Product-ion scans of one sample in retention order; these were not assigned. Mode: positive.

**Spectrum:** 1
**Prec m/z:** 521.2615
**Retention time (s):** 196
521.2563/100

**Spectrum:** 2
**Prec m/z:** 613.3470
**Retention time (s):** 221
612.3336/3
613.3418/100

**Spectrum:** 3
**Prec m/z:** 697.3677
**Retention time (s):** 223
697.3609/100

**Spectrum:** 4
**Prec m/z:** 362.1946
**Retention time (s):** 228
233.0749/19
362.1915/100

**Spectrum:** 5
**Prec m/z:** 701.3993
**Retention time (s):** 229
699.3837/1
701.3931/100

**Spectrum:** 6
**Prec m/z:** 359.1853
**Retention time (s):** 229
115.0404/36
143.0926/32
145.0501/35
159.0649/40
196.0859/23
202.1066/51
216.1209/100
217.1245/26
233.0710/32
359.1832/44

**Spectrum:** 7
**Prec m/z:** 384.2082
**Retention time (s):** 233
199.0969/81
227.0548/95
382.1953/100

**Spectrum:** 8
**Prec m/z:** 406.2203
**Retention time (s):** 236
133.0854/6
160.9220/5
339.2213/6
403.7027/8
406.2177/100

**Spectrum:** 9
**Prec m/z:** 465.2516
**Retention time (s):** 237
189.0453/4
349.1812/5
394.2076/3
440.7297/5
449.2314/7
462.2406/14
462.7408/13
463.7392/4
465.2496/100

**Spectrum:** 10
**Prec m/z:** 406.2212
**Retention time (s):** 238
277.0903/7
403.7091/6
404.2232/6
406.2169/100

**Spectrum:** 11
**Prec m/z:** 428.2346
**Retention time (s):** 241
133.0856/4
177.1118/4
233.0715/3
425.2274/4
425.7265/6
426.2200/4
428.2304/100

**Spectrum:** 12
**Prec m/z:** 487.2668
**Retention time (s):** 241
349.1798/4
393.2043/5
405.2126/3
437.2321/3
462.7456/4
484.2512/13
484.7536/13
485.2576/3
485.7526/3
487.2618/100

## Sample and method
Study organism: Homo sapiens
Mass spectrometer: maXis
This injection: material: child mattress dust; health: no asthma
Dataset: Mattress Dust
